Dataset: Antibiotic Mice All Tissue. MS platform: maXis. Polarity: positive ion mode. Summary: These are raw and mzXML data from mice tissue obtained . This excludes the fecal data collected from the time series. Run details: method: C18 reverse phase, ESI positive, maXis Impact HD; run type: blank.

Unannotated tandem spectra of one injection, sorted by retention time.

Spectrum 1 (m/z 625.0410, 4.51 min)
s (over 30%)	622.0292
m (5 to 30%)	477.9904; 540.0071; 558.0143; 623.0334

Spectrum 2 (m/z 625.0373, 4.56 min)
s (over 30%)	622.0305
m (5 to 30%)	477.9899; 540.0067; 623.0343
w (up to 5%)	393.9698; 415.9730; 558.0170

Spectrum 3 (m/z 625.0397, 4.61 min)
s (over 30%)	622.0292
m (5 to 30%)	393.9718; 477.9909; 540.0080; 623.0314
w (up to 5%)	455.9879; 475.9980; 558.0162

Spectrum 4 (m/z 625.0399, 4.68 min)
s (over 30%)	622.0291
m (5 to 30%)	540.0040; 623.0294
w (up to 5%)	393.9714; 475.9938; 477.9885; 558.0154

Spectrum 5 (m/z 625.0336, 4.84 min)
s (over 30%)	622.0293
m (5 to 30%)	540.0076; 623.0322
w (up to 5%)	393.9724; 477.9896; 558.0134

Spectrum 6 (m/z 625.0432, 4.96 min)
s (over 30%)	622.0294
m (5 to 30%)	393.9715; 477.9900; 540.0064; 623.0336
w (up to 5%)	413.9750; 455.9897; 475.9931; 541.0113; 558.0174

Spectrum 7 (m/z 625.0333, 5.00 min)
s (over 30%)	622.0301
m (5 to 30%)	477.9924; 540.0070; 623.0338
w (up to 5%)	455.9840; 475.9941; 558.0183

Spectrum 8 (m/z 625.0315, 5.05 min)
s (over 30%)	622.0293
m (5 to 30%)	477.9886; 540.0056; 558.0150; 623.0295
w (up to 5%)	393.9723; 413.9714; 415.9675; 455.9890; 475.9917

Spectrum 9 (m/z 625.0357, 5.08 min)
s (over 30%)	622.0282
m (5 to 30%)	477.9920; 540.0068; 623.0314
w (up to 5%)	475.9960; 558.0151

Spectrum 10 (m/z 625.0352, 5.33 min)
s (over 30%)	622.0307
m (5 to 30%)	540.0062; 623.0342
w (up to 5%)	393.9706; 477.9901; 558.0208

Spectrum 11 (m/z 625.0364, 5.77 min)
s (over 30%)	622.0286
m (5 to 30%)	540.0079; 623.0337
w (up to 5%)	415.9696; 455.9875; 477.9920; 558.0162

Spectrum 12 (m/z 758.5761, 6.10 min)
s (over 30%)	184.0704
m (5 to 30%)	183.0721; 185.0775; 201.1208; 354.1736; 622.0321
w (up to 5%)	103.0513; 129.0970; 141.0693; 184.0361; 330.1458; 356.8932; 520.2333; 594.3027

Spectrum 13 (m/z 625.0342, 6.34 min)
s (over 30%)	622.0281
m (5 to 30%)	477.9882; 540.0030; 623.0289
w (up to 5%)	393.9669; 415.9659; 541.0036; 558.0126

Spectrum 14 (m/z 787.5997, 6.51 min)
s (over 30%)	184.0737
m (5 to 30%)	86.0960; 185.0752; 520.7711
w (up to 5%)	222.1134; 230.8610; 272.1617; 392.1879; 413.4074; 564.2414; 603.5411; 729.2360

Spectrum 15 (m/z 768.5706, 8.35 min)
s (over 30%)	184.0716; 337.2699
m (5 to 30%)	124.0184; 146.9800; 185.0799; 203.1757; 213.9865; 338.2818; 341.2970; 342.3116; 458.2253; 627.5260; 723.5228

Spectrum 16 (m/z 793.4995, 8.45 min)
s (over 30%)	184.0721
m (5 to 30%)	146.9762; 185.0714; 186.0859; 203.1791; 337.2792; 342.7859; 382.7261; 457.2292; 457.2780; 458.2482; 625.5126; 651.5759; 758.5623; 780.5411

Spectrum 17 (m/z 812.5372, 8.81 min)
s (over 30%)	184.0732
m (5 to 30%)	184.0332; 185.0753; 337.2702; 341.3050; 385.2736; 627.5468; 808.5700; 808.6068; 809.5748; 810.5862
w (up to 5%)	125.0480; 185.0474; 186.0817; 189.1357; 361.2719; 586.3306; 810.6227

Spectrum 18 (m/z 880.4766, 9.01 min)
s (over 30%)	305.9775
m (5 to 30%)	104.1080; 184.0765; 203.1828; 268.0019; 306.9854; 623.4950; 880.4724
w (up to 5%)	281.9834; 302.9833; 303.9367; 307.9819; 324.0147; 449.2586; 603.5524

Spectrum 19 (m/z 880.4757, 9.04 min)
s (over 30%)	305.9792
m (5 to 30%)	104.1086; 267.9975; 269.0125; 284.0042; 285.0005; 306.9790; 780.5390; 880.4634
w (up to 5%)	133.1062; 184.0730; 215.0901; 257.9483; 259.1191; 266.9823; 313.2693; 564.2204

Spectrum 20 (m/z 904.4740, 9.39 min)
s (over 30%)	283.9972; 305.9809; 904.4769
m (5 to 30%)	185.0740; 208.1455; 267.9448; 268.0040; 270.0030; 284.9949; 306.9859; 307.9840; 324.0241; 324.9932; 341.2537; 584.2405; 603.2599; 627.5304; 628.5471

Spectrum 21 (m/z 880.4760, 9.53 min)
s (over 30%)	305.9805
m (5 to 30%)	268.0034; 283.9989; 284.9901; 306.9781; 307.9810; 880.4742
w (up to 5%)	109.0967; 184.0707; 209.0759; 266.0461; 329.1636; 524.2168; 528.6617; 575.5107; 577.5077; 580.2648; 605.5286

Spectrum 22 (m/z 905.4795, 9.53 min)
s (over 30%)	305.9795
m (5 to 30%)	104.1071; 105.1115; 156.9374; 184.0741; 205.1284; 267.9967; 269.0074; 283.9926; 284.9978; 289.9938; 306.9777; 586.2881; 603.5275; 627.5385; 628.5364; 905.4779
w (up to 5%)	322.0108

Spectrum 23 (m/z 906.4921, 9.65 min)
s (over 30%)	305.9782
m (5 to 30%)	146.9801; 162.9172; 184.0698; 268.0039; 283.9995; 303.9844; 306.9833; 307.9708; 562.2641; 571.1867; 575.5060; 627.5386; 629.5417; 757.3683; 904.4863; 906.4813
w (up to 5%)	276.9738

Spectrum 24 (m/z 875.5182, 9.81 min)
s (over 30%)	268.0054; 283.9982; 575.5066
m (5 to 30%)	86.0962; 177.0816; 184.0677; 185.0785; 269.0069; 281.9830; 285.0003; 305.9776; 322.0175; 506.1879; 506.2281; 562.2502; 576.5065; 578.4890; 840.4800

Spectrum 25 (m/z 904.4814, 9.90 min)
s (over 30%)	305.9801
m (5 to 30%)	86.0957; 184.0736; 267.9736; 268.0065; 268.9995; 281.9806; 283.9973; 285.0029; 306.9942; 324.0255; 337.2657; 338.2686; 579.1074; 601.5115; 627.5323; 904.4770
w (up to 5%)	288.9736

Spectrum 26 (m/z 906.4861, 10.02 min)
s (over 30%)	283.9990; 305.9799
m (5 to 30%)	104.1120; 175.1205; 184.0694; 268.0048; 284.9898; 286.0056; 306.9822; 307.9692; 324.0015; 561.2067; 591.3032; 601.4969; 603.5153; 649.4706; 904.4743; 906.4988

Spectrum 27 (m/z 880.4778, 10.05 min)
s (over 30%)	284.0013; 305.9755
m (5 to 30%)	104.1100; 140.0728; 184.0774; 240.2261; 260.9193; 268.0034; 284.9962; 286.0035; 303.9801; 305.9339; 306.9751; 338.0084; 426.2565; 575.5104; 605.5201; 880.4711

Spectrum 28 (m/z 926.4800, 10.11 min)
s (over 30%)	184.0720
m (5 to 30%)	187.0844; 223.0657; 283.9957; 299.0583; 324.9969; 371.0990; 445.1097; 758.5667; 759.5519; 780.5624; 781.5453; 866.4984
w (up to 5%)	305.9803; 341.0021; 361.0256; 430.0933; 923.0360

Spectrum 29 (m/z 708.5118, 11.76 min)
s (over 30%)	495.2634; 551.3263; 607.3853; 608.3863; 663.4554
m (5 to 30%)	184.0731; 196.8626; 198.8655; 496.2678; 497.2661; 552.3373; 607.2986; 664.4457
w (up to 5%)	185.0833; 191.1154; 277.9006; 496.2115; 608.2620

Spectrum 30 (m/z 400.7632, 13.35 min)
s (over 30%)	184.0732
m (5 to 30%)	115.9643; 116.9693; 117.9621; 131.9726; 133.9731; 148.9616; 149.9837; 184.0327; 185.0748; 224.0077; 242.8805; 247.9335; 250.0756; 264.2635; 306.9821; 308.1261; 337.2071
